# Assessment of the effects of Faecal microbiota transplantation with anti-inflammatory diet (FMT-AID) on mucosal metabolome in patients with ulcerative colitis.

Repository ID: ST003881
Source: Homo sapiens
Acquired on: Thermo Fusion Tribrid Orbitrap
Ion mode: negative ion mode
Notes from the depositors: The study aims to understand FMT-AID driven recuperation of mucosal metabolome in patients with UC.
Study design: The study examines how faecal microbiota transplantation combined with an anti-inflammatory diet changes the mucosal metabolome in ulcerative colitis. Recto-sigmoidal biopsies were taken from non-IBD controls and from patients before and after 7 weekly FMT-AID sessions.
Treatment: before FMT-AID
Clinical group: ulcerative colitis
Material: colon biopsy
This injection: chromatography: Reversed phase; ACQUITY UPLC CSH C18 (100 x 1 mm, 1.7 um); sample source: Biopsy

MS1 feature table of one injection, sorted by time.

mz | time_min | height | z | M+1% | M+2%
324.1930 | 5.99 | 7.9e3 | - | - | -
112.9990 | 6.02 | 2.2e4 | - | - | -
196.9852 | 6.02 | 1.6e4 | - | - | -
403.8787 | 6.02 | 1.1e4 | - | - | -
112.9728 | 6.02 | 7.2e3 | - | - | -
103.9201 | 6.02 | 5.6e3 | - | - | -
162.9338 | 6.05 | 1.1e4 | - | - | -
116.9421 | 6.05 | 8.8e3 | - | - | -
167.0349 | 6.05 | 6.8e3 | - | - | -
132.0123 | 6.05 | 6.4e3 | - | - | -
627.1224 | 6.08 | 7.4e3 | - | - | -
100.0038 | 6.08 | 7.2e3 | - | - | -
90.7730 | 6.08 | 7.0e3 | - | - | -
181.9766 | 6.08 | 5.7e3 | - | - | -
168.9811 | 6.08 | 5.6e3 | - | - | -
421.1731 | 6.11 | 3.2e4 | - | - | -
189.0768 | 6.11 | 1.2e4 | - | - | -
421.8836 | 6.11 | 1.1e4 | - | - | -
171.9469 | 6.11 | 8.9e3 | - | - | -
342.0598 | 6.11 | 7.6e3 | - | - | -
173.1183 | 6.11 | 7.6e3 | - | - | -
394.1251 | 6.11 | 7.0e3 | - | - | -
225.1133 | 6.11 | 5.9e3 | - | - | -
89.0263 | 6.11 | 5.8e3 | - | - | -
220.0649 | 6.14 | 6.9e4 | - | - | -
157.0117 | 6.14 | 5.4e4 | - | - | -
174.9604 | 6.14 | 8.0e3 | - | - | -
327.9213 | 6.14 | 7.6e3 | - | - | -
426.5610 | 6.14 | 6.1e3 | - | - | -
324.8823 | 6.14 | 5.9e3 | - | - | -
249.0382 | 6.17 | 2.0e4 | - | - | -
135.0450 | 6.17 | 1.7e4 | - | - | -
112.0039 | 6.17 | 8.2e3 | - | - | -
288.0526 | 6.17 | 6.1e3 | - | - | -
84.9905 | 6.17 | 5.4e3 | - | - | -
225.0170 | 6.17 | 5.2e3 | - | - | -
268.8686 | 6.20 | 1.1e4 | - | - | -
254.9171 | 6.20 | 9.6e3 | - | - | -
137.9911 | 6.20 | 9.3e3 | - | - | -
139.0399 | 6.20 | 8.7e3 | - | - | -
385.8677 | 6.20 | 7.1e3 | - | - | -
442.2785 | 6.20 | 6.5e3 | - | - | -
146.9232 | 6.23 | 3.9e4 | - | - | -
411.1272 | 6.23 | 3.3e4 | - | - | -
178.0509 | 6.23 | 1.9e4 | - | - | -
460.1075 | 6.23 | 1.4e4 | - | - | -
385.8739 | 6.23 | 1.4e4 | - | - | -
690.3107 | 6.23 | 8.7e3 | - | - | -
458.0776 | 6.23 | 8.0e3 | - | - | -
305.0183 | 6.23 | 7.8e3 | - | - | -
106.0192 | 6.23 | 5.7e3 | - | - | -
589.1130 | 6.23 | 5.6e3 | - | - | -
500.3091 | 6.26 | 1.7e4 | - | - | -
132.8677 | 6.26 | 1.4e4 | - | - | -
369.2146 | 6.26 | 1.4e4 | - | - | -
206.0459 | 6.26 | 1.1e4 | - | - | -
208.9345 | 6.26 | 1.0e4 | - | - | -
252.9035 | 6.26 | 1.0e4 | - | - | -
121.9439 | 6.26 | 9.5e3 | - | - | -
127.0763 | 6.26 | 7.6e3 | - | - | -
198.0408 | 6.26 | 6.6e3 | - | - | -
190.9460 | 6.26 | 6.3e3 | - | - | -
139.0148 | 6.26 | 6.2e3 | - | - | -
314.8740 | 6.26 | 5.9e3 | - | - | -
111.0450 | 6.26 | 5.7e3 | - | - | -
196.0615 | 6.26 | 5.3e3 | - | - | -
130.9835 | 6.26 | 5.3e3 | - | - | -
233.1032 | 6.29 | 3.2e4 | - | - | -
90.9945 | 6.29 | 3.1e4 | - | - | -
174.9604 | 6.29 | 1.0e4 | - | - | -
197.0819 | 6.29 | 7.7e3 | - | - | -
201.0768 | 6.29 | 6.9e3 | - | - | -
252.0879 | 6.32 | 4.2e4 | - | - | -
315.0965 | 6.32 | 3.1e4 | - | - | -
173.5394 | 6.32 | 1.4e4 | - | - | -
169.9916 | 6.32 | 1.2e4 | - | - | -
203.0925 | 6.32 | 1.1e4 | - | - | -
232.9351 | 6.32 | 8.0e3 | - | - | -
234.9119 | 6.32 | 7.5e3 | - | - | -
302.8993 | 6.32 | 6.2e3 | - | - | -
291.8652 | 6.32 | 5.2e3 | - | - | -
91.0129 | 6.35 | 5.0e4 | - | - | -
166.9243 | 6.35 | 2.0e4 | - | - | -
103.9200 | 6.35 | 6.8e3 | - | - | -
172.0615 | 6.35 | 6.1e3 | - | - | -
381.2146 | 6.38 | 2.3e4 | - | - | -
414.2137 | 6.38 | 1.3e4 | - | - | -
854.3908 | 6.38 | 1.1e4 | - | - | -
263.1039 | 6.38 | 8.8e3 | - | - | -
732.2884 | 6.38 | 8.6e3 | - | - | -
336.8908 | 6.38 | 8.0e3 | - | - | -
374.9066 | 6.38 | 7.7e3 | - | - | -
175.0611 | 6.38 | 7.2e3 | - | - | -
176.0353 | 6.38 | 5.9e3 | - | - | -
162.0771 | 6.38 | 5.1e3 | - | - | -
544.2739 | 6.41 | 2.1e4 | - | - | -
580.2563 | 6.41 | 1.7e4 | - | - | -
90.7730 | 6.41 | 7.4e3 | - | - | -
174.9307 | 6.41 | 7.1e3 | - | - | -
164.9272 | 6.44 | 5.4e4 | - | - | -
372.9016 | 6.44 | 3.9e4 | - | - | -
119.9468 | 6.44 | 3.0e4 | - | - | -
606.0748 | 6.44 | 2.9e4 | - | - | -
246.9366 | 6.44 | 9.7e3 | - | - | -
150.9822 | 6.44 | 7.1e3 | - | - | -
127.0035 | 6.44 | 5.8e3 | - | - | -
164.0716 | 6.44 | 5.6e3 | - | - | -
257.9191 | 6.44 | 5.4e3 | - | - | -
84.9905 | 6.44 | 5.1e3 | - | - | -
601.2957 | 6.47 | 2.6e4 | - | - | -
112.9990 | 6.47 | 2.3e4 | - | - | -
224.9993 | 6.47 | 9.6e3 | - | - | -
89.0337 | 6.47 | 9.4e3 | - | - | -
265.8511 | 6.47 | 8.0e3 | - | - | -
427.8587 | 6.47 | 7.0e3 | - | - | -
147.0662 | 6.47 | 6.3e3 | - | - | -
379.0505 | 6.47 | 6.0e3 | - | - | -
304.9141 | 6.50 | 6.2e4 | 1 | 12 | -
142.9289 | 6.50 | 1.1e4 | - | - | -
286.9699 | 6.50 | 1.1e4 | - | - | -
436.8773 | 6.50 | 5.8e3 | - | - | -
193.9519 | 6.53 | 1.4e4 | - | - | -
197.9633 | 6.53 | 8.6e3 | - | - | -
283.9135 | 6.53 | 8.5e3 | - | - | -
156.8947 | 6.53 | 7.4e3 | - | - | -
333.8956 | 6.53 | 5.2e3 | - | - | -
232.9148 | 6.55 | 2.2e4 | - | - | -
292.9869 | 6.55 | 7.9e3 | - | - | -
421.0132 | 6.58 | 2.2e4 | - | - | -
330.2037 | 6.58 | 1.9e4 | - | - | -
156.0301 | 6.58 | 8.4e3 | - | - | -
180.8996 | 6.58 | 6.9e3 | - | - | -
195.0663 | 6.58 | 5.8e3 | - | - | -
320.0625 | 6.58 | 5.8e3 | - | - | -
898.5015 | 6.61 | 1.8e4 | - | - | -
616.3317 | 6.61 | 1.5e4 | - | - | -
196.9852 | 6.61 | 1.3e4 | - | - | -
300.1931 | 6.61 | 1.2e4 | - | - | -
243.1715 | 6.61 | 9.3e3 | - | - | -
261.1246 | 6.61 | 8.8e3 | - | - | -
154.9961 | 6.61 | 8.5e3 | - | - | -
150.9823 | 6.61 | 7.6e3 | - | - | -
244.9479 | 6.61 | 6.1e3 | - | - | -
178.9777 | 6.64 | 5.9e4 | - | - | -
758.8694 | 6.64 | 4.8e4 | 2 | 103 | -
91.0131 | 6.64 | 4.0e4 | - | - | -
178.9490 | 6.64 | 2.9e4 | - | - | -
90.9935 | 6.64 | 2.7e4 | - | - | -
171.9863 | 6.64 | 6.0e3 | - | - | -
644.8517 | 6.64 | 5.5e3 | - | - | -
228.9967 | 6.64 | 5.2e3 | - | - | -
146.9611 | 6.67 | 5.1e4 | - | - | -
650.7915 | 6.67 | 4.3e4 | 2 | 48 | -
175.9594 | 6.67 | 4.1e4 | - | - | -
146.9232 | 6.67 | 3.8e4 | - | - | -
389.0410 | 6.67 | 3.6e4 | - | - | -
435.1340 | 6.67 | 2.4e4 | - | - | -
406.0313 | 6.67 | 2.1e4 | - | - | -
161.0818 | 6.67 | 1.7e4 | - | - | -
127.0035 | 6.67 | 8.5e3 | - | - | -
196.0615 | 6.67 | 5.9e3 | - | - | -
439.8887 | 6.67 | 5.3e3 | - | - | -
818.8908 | 6.70 | 3.8e4 | 2 | 85 | -
177.9570 | 6.70 | 2.1e4 | - | - | -
379.9220 | 6.70 | 7.3e3 | - | - | -
90.9941 | 6.73 | 4.7e4 | - | - | -
204.0700 | 6.73 | 2.2e4 | - | - | -
222.9503 | 6.73 | 1.2e4 | - | - | -
89.0152 | 6.73 | 1.1e4 | - | - | -
458.8618 | 6.73 | 9.9e3 | - | - | -
502.1181 | 6.73 | 9.5e3 | - | - | -
288.9366 | 6.73 | 6.9e3 | - | - | -
190.9461 | 6.73 | 6.4e3 | - | - | -
168.9811 | 6.73 | 6.2e3 | - | - | -
132.0746 | 6.73 | 5.0e3 | - | - | -
149.0243 | 6.76 | 4.0e4 | - | - | -
376.1516 | 6.76 | 3.3e4 | - | - | -
332.1255 | 6.76 | 2.4e4 | - | - | -
677.3155 | 6.76 | 2.2e4 | - | - | -
84.9905 | 6.76 | 7.4e3 | - | - | -
181.9766 | 6.76 | 7.1e3 | - | - | -
166.0590 | 6.76 | 6.2e3 | - | - | -
140.0117 | 6.76 | 5.6e3 | - | - | -
456.2466 | 6.79 | 4.2e4 | 1 | 26 | -
362.1758 | 6.79 | 2.0e4 | - | - | -
233.1032 | 6.79 | 1.9e4 | - | - | -
112.9990 | 6.79 | 1.9e4 | - | - | -
150.9825 | 6.79 | 8.0e3 | - | - | -
466.0753 | 6.79 | 7.9e3 | - | - | -
250.0722 | 6.79 | 7.8e3 | - | - | -
114.0559 | 6.79 | 7.7e3 | - | - | -
177.0193 | 6.79 | 7.1e3 | - | - | -
232.9446 | 6.82 | 6.7e3 | - | - | -
102.9486 | 6.82 | 6.3e3 | - | - | -
105.0191 | 6.82 | 5.7e3 | - | - | -
327.1176 | 6.85 | 6.5e4 | - | - | -
413.2045 | 6.85 | 5.8e4 | - | - | -
91.0132 | 6.85 | 4.6e4 | - | - | -
743.4065 | 6.85 | 3.7e4 | - | - | -
531.2787 | 6.85 | 2.3e4 | - | - | -
241.1195 | 6.85 | 1.8e4 | - | - | -
176.9603 | 6.85 | 1.7e4 | - | - | -
196.9852 | 6.85 | 1.4e4 | - | - | -
326.2088 | 6.85 | 1.3e4 | - | - | -
443.8656 | 6.85 | 1.2e4 | - | - | -
271.9295 | 6.85 | 1.1e4 | - | - | -
357.8731 | 6.85 | 7.2e3 | - | - | -
123.0279 | 6.85 | 6.5e3 | - | - | -
146.9232 | 6.88 | 3.8e4 | - | - | -
206.9727 | 6.88 | 3.6e4 | - | - | -
229.1195 | 6.88 | 1.8e4 | - | - | -
114.9897 | 6.88 | 1.4e4 | - | - | -
162.0488 | 6.88 | 6.8e3 | - | - | -
543.2788 | 6.91 | 1.9e4 | - | - | -
385.2461 | 6.91 | 1.7e4 | - | - | -
215.0926 | 6.91 | 1.6e4 | - | - | -
126.0195 | 6.91 | 1.2e4 | - | - | -
243.1716 | 6.91 | 1.2e4 | - | - | -
136.8915 | 6.91 | 9.7e3 | - | - | -
203.0925 | 6.91 | 9.3e3 | - | - | -
357.2145 | 6.91 | 7.4e3 | - | - | -
330.9210 | 6.91 | 5.3e3 | - | - | -
407.0070 | 6.91 | 5.3e3 | - | - | -
324.5294 | 6.94 | 1.6e4 | - | - | -
116.9306 | 6.94 | 1.5e4 | - | - | -
300.1931 | 6.94 | 1.2e4 | - | - | -
324.0583 | 6.94 | 5.2e3 | - | - | -
194.0459 | 6.97 | 1.8e4 | - | - | -
344.1829 | 6.97 | 1.6e4 | - | - | -
112.9877 | 6.97 | 1.4e4 | - | - | -
197.0819 | 6.97 | 8.0e3 | - | - | -
181.9766 | 6.97 | 6.0e3 | - | - | -
154.0145 | 7.00 | 1.8e4 | - | - | -
433.1730 | 7.00 | 1.2e4 | - | - | -
316.5319 | 7.00 | 1.1e4 | - | - | -
652.2950 | 7.00 | 1.0e4 | - | - | -
112.0039 | 7.00 | 8.0e3 | - | - | -
316.1880 | 7.03 | 2.0e4 | - | - | -
337.0932 | 7.03 | 1.4e4 | - | - | -
249.9640 | 7.03 | 6.8e3 | - | - | -
450.0803 | 7.03 | 6.6e3 | - | - | -
234.9119 | 7.03 | 5.5e3 | - | - | -
394.1622 | 7.06 | 4.5e4 | - | - | -
256.9553 | 7.06 | 3.7e4 | - | - | -
228.9603 | 7.06 | 1.6e4 | - | - | -
555.2789 | 7.06 | 1.2e4 | - | - | -
377.1831 | 7.06 | 1.1e4 | - | - | -
122.9754 | 7.06 | 6.4e3 | - | - | -
207.9675 | 7.06 | 6.1e3 | - | - | -
547.2889 | 7.09 | 8.2e4 | 1 | 27 | -
330.2037 | 7.09 | 5.5e4 | - | - | -
363.1200 | 7.09 | 4.5e4 | - | - | -
151.0399 | 7.09 | 3.1e4 | - | - | -
190.0509 | 7.09 | 2.7e4 | - | - | -
358.1986 | 7.09 | 2.7e4 | - | - | -
193.0142 | 7.09 | 1.8e4 | - | - | -
160.9392 | 7.09 | 5.3e3 | - | - | -
544.2780 | 7.12 | 4.8e4 | 1 | 26 | -
233.0068 | 7.12 | 1.4e4 | - | - | -
333.8958 | 7.12 | 5.7e3 | - | - | -
406.1358 | 7.15 | 1.7e4 | - | - | -
196.9854 | 7.15 | 1.3e4 | - | - | -
209.0456 | 7.15 | 1.1e4 | - | - | -
458.0778 | 7.15 | 9.9e3 | - | - | -
199.0014 | 7.15 | 6.8e3 | - | - | -
362.8753 | 7.15 | 6.2e3 | - | - | -
91.0133 | 7.18 | 4.1e4 | - | - | -
421.1368 | 7.18 | 4.0e4 | - | - | -
146.9232 | 7.18 | 3.8e4 | - | - | -
375.1313 | 7.18 | 1.7e4 | - | - | -
438.5667 | 7.18 | 1.5e4 | - | - | -
327.8594 | 7.18 | 9.1e3 | - | - | -
171.9863 | 7.18 | 6.8e3 | - | - | -
84.9905 | 7.18 | 6.3e3 | - | - | -
285.1710 | 7.21 | 6.8e4 | - | - | -
514.2886 | 7.21 | 3.4e4 | - | - | -
202.9970 | 7.21 | 2.1e4 | - | - | -
173.5397 | 7.21 | 1.1e4 | - | - | -
232.9319 | 7.21 | 8.1e3 | - | - | -
137.0355 | 7.21 | 7.6e3 | - | - | -
174.9814 | 7.21 | 7.5e3 | - | - | -
197.9632 | 7.21 | 6.7e3 | - | - | -
243.1351 | 7.24 | 2.1e4 | - | - | -
216.0490 | 7.24 | 1.9e4 | - | - | -
373.2095 | 7.24 | 1.7e4 | - | - | -
257.1032 | 7.24 | 1.3e4 | - | - | -
89.0151 | 7.24 | 9.9e3 | - | - | -
159.9792 | 7.24 | 7.5e3 | - | - | -
232.9446 | 7.24 | 6.0e3 | - | - | -
249.9640 | 7.24 | 5.9e3 | - | - | -
374.9067 | 7.24 | 4.7e3 | - | - | -
735.3797 | 7.26 | 4.3e4 | 2 | 79 | -
199.0588 | 7.26 | 3.4e4 | - | - | -
659.2541 | 7.26 | 1.2e4 | - | - | -
277.8769 | 7.26 | 6.9e3 | - | - | -
168.9810 | 7.26 | 5.8e3 | - | - | -
178.0509 | 7.26 | 5.3e3 | - | - | -
495.2100 | 7.29 | 5.8e4 | - | - | -
144.0454 | 7.29 | 4.2e4 | - | - | -
293.1145 | 7.29 | 1.9e4 | - | - | -
636.3369 | 7.29 | 1.5e4 | - | - | -
486.2572 | 7.29 | 1.4e4 | - | - | -
261.0296 | 7.29 | 8.5e3 | - | - | -
139.0148 | 7.29 | 7.4e3 | - | - | -
652.3319 | 7.29 | 7.1e3 | - | - | -
143.9353 | 7.29 | 6.8e3 | - | - | -
379.9221 | 7.29 | 5.9e3 | - | - | -
146.9829 | 7.29 | 4.9e3 | - | - | -
746.3375 | 7.32 | 3.6e4 | 1 | 44 | -
328.2244 | 7.32 | 2.8e4 | - | - | -
112.9990 | 7.32 | 1.9e4 | - | - | -
486.2206 | 7.32 | 1.5e4 | - | - | -
211.9181 | 7.32 | 1.2e4 | - | - | -
242.9759 | 7.32 | 7.5e3 | - | - | -
132.9483 | 7.32 | 5.9e3 | - | - | -
174.9308 | 7.32 | 5.7e3 | - | - | -
230.9559 | 7.35 | 6.2e4 | - | - | -
225.1133 | 7.35 | 5.2e4 | - | - | -
696.3579 | 7.35 | 4.4e4 | 1 | 29 | -
744.3903 | 7.35 | 2.1e4 | - | - | -
701.3002 | 7.35 | 9.5e3 | - | - | -
112.9725 | 7.35 | 8.4e3 | - | - | -
127.0035 | 7.35 | 7.7e3 | - | - | -
448.1463 | 7.35 | 7.7e3 | - | - | -
184.9503 | 7.35 | 6.6e3 | - | - | -
184.9930 | 7.35 | 6.3e3 | - | - | -
464.8787 | 7.35 | 5.0e3 | - | - | -
90.9936 | 7.38 | 4.1e4 | - | - | -
330.2036 | 7.38 | 3.3e4 | - | - | -
283.0825 | 7.38 | 2.3e4 | - | - | -
175.9845 | 7.38 | 2.2e4 | - | - | -
516.3041 | 7.38 | 2.0e4 | - | - | -
186.0771 | 7.38 | 2.0e4 | - | - | -
659.3051 | 7.38 | 9.0e3 | - | - | -
270.9831 | 7.38 | 8.9e3 | - | - | -
202.9610 | 7.38 | 8.8e3 | - | - | -
203.0866 | 7.38 | 7.0e3 | - | - | -
174.0020 | 7.41 | 2.6e4 | - | - | -
922.4651 | 7.41 | 2.4e4 | - | - | -
203.0925 | 7.41 | 1.9e4 | - | - | -
865.4435 | 7.41 | 1.8e4 | - | - | -
321.0934 | 7.41 | 1.3e4 | - | - | -
277.1560 | 7.41 | 1.3e4 | - | - | -
506.1893 | 7.41 | 1.1e4 | - | - | -
174.0560 | 7.41 | 8.1e3 | - | - | -
287.9732 | 7.41 | 7.9e3 | - | - | -
240.0337 | 7.41 | 6.6e3 | - | - | -
226.9276 | 7.41 | 6.4e3 | - | - | -
393.1235 | 7.41 | 5.9e3 | - | - | -
232.9319 | 7.41 | 5.8e3 | - | - | -
208.0616 | 7.44 | 5.5e4 | - | - | -
436.1728 | 7.44 | 3.2e4 | - | - | -
392.1652 | 7.44 | 2.2e4 | - | - | -
306.9377 | 7.44 | 1.7e4 | - | - | -
537.1842 | 7.44 | 9.0e3 | - | - | -
305.0183 | 7.44 | 8.2e3 | - | - | -
113.0606 | 7.44 | 8.1e3 | - | - | -
91.0129 | 7.47 | 4.8e4 | - | - | -
172.0978 | 7.47 | 3.5e4 | - | - | -
563.1411 | 7.47 | 1.7e4 | - | - | -
174.9514 | 7.47 | 1.7e4 | - | - | -
360.1965 | 7.47 | 1.2e4 | - | - | -
150.9828 | 7.47 | 8.2e3 | - | - | -
225.0171 | 7.47 | 7.8e3 | - | - | -
104.9288 | 7.47 | 6.6e3 | - | - | -
174.9811 | 7.47 | 6.6e3 | - | - | -
224.9993 | 7.47 | 5.7e3 | - | - | -
147.0661 | 7.47 | 5.4e3 | - | - | -
192.0666 | 7.50 | 7.1e4 | - | - | -
527.2151 | 7.50 | 6.7e4 | 1 | 25 | -
211.0612 | 7.50 | 3.9e4 | - | - | -
152.9784 | 7.50 | 3.7e4 | - | - | -
413.2772 | 7.50 | 3.1e4 | - | - | -
90.9945 | 7.50 | 2.9e4 | - | - | -
473.2256 | 7.53 | 4.6e4 | - | - | -
209.0820 | 7.53 | 3.0e4 | - | - | -
275.1040 | 7.53 | 2.8e4 | - | - | -
290.1610 | 7.53 | 2.6e4 | - | - | -
181.9917 | 7.53 | 1.0e4 | - | - | -
438.9791 | 7.53 | 7.9e3 | - | - | -
234.9119 | 7.53 | 6.1e3 | - | - | -
319.0956 | 7.56 | 5.0e4 | - | - | -
300.1931 | 7.56 | 3.4e4 | - | - | -
340.2244 | 7.56 | 2.5e4 | - | - | -
280.9384 | 7.56 | 2.2e4 | - | - | -
346.1146 | 7.56 | 1.9e4 | - | - | -
458.2623 | 7.56 | 1.2e4 | - | - | -
784.1503 | 7.56 | 9.5e3 | - | - | -
130.9288 | 7.56 | 9.5e3 | - | - | -
373.1506 | 7.56 | 7.8e3 | - | - | -
118.0508 | 7.56 | 4.6e3 | - | - | -
247.1189 | 7.59 | 3.3e4 | - | - | -
224.0565 | 7.59 | 3.0e4 | - | - | -
209.0456 | 7.59 | 2.8e4 | - | - | -
785.4576 | 7.59 | 1.9e4 | - | - | -
605.3311 | 7.59 | 1.4e4 | - | - | -
147.0450 | 7.59 | 1.1e4 | - | - | -
289.9343 | 7.59 | 1.0e4 | - | - | -
116.9306 | 7.59 | 9.0e3 | - | - | -
153.0031 | 7.59 | 8.0e3 | - | - | -
